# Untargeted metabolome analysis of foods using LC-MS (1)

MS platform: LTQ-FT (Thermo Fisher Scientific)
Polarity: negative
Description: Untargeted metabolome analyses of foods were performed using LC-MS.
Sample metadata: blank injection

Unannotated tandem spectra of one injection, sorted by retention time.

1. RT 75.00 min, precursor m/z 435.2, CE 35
(193.2, 106)
(197.2, 256)
(273.1, 145)
(285.1, 267)
(286.7, 270)
(305.2, 301)
(339.2, 361)
(340.0, 110)
(353.4, 252)
(359.1, 97)
(373.4, 97)
(389.2, 495)
(391.3, 399)
(395.3, 144)
(397.0, 456)
(399.0, 271)
(417.1, 999)
(417.7, 87)

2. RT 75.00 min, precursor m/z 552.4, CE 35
(222.1, 316)
(369.1, 168)
(395.2, 164)
(420.3, 173)
(456.2, 999)
(477.4, 173)
(484.3, 173)
(506.2, 199)
(508.3, 267)
(509.5, 453)
(516.1, 310)
(525.0, 217)
(526.1, 154)
(527.3, 196)
(535.0, 507)
(536.4, 253)
(537.6, 157)
(543.4, 386)

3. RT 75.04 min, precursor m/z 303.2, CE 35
(285.2, 999)

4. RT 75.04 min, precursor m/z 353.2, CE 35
(208.0, 43)
(259.4, 164)
(307.0, 42)
(309.2, 171)
(311.4, 51)
(317.4, 74)
(335.3, 999)
(336.2, 53)
(337.3, 275)

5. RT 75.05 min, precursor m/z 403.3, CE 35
(253.0, 42)
(255.2, 50)
(275.1, 54)
(289.4, 61)
(299.2, 48)
(306.8, 44)
(331.0, 74)
(339.4, 176)
(345.1, 90)
(357.2, 330)
(358.0, 42)
(359.2, 220)
(362.4, 53)
(367.2, 116)
(375.4, 89)
(385.2, 999)
(387.2, 93)
(395.3, 49)

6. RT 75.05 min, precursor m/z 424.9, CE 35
(244.4, 308)
(292.8, 270)
(294.0, 145)
(295.3, 297)
(319.2, 220)
(344.4, 238)
(353.3, 273)
(355.9, 208)
(357.2, 335)
(379.2, 617)
(380.0, 186)
(380.8, 712)
(390.9, 215)
(391.6, 427)
(394.1, 296)
(406.4, 479)
(407.4, 999)
(409.2, 134)

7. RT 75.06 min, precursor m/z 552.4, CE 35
(221.8, 173)
(393.3, 282)
(398.0, 226)
(456.1, 659)
(459.9, 131)
(462.4, 109)
(477.6, 226)
(491.1, 159)
(506.0, 240)
(508.1, 227)
(508.9, 298)
(510.2, 240)
(514.7, 301)
(516.4, 999)
(524.4, 188)
(534.2, 788)
(537.1, 196)
(547.9, 107)

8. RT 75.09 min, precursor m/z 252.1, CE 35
(96.9, 56)
(121.1, 96)
(162.9, 64)
(179.2, 38)
(183.1, 175)
(206.1, 94)
(207.2, 285)
(208.3, 187)
(209.3, 624)
(210.2, 54)
(222.0, 59)
(223.3, 215)
(224.3, 205)
(225.3, 38)
(234.0, 141)
(235.0, 57)
(236.2, 38)
(252.0, 999)

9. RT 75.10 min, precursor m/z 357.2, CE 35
(285.1, 58)
(311.2, 58)
(313.2, 71)
(321.3, 41)
(338.8, 63)
(339.4, 999)
(341.2, 188)

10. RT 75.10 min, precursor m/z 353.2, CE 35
(259.2, 159)
(309.3, 96)
(335.3, 999)
(337.3, 253)

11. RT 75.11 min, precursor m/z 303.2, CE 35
(285.3, 999)

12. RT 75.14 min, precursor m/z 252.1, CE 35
(112.0, 54)
(182.9, 49)
(195.3, 178)
(196.2, 75)
(206.2, 78)
(207.1, 140)
(208.2, 100)
(209.3, 505)
(218.7, 50)
(221.9, 96)
(223.1, 151)
(224.1, 97)
(225.1, 69)
(233.3, 65)
(234.3, 53)
(236.3, 55)
(237.3, 42)
(252.1, 999)
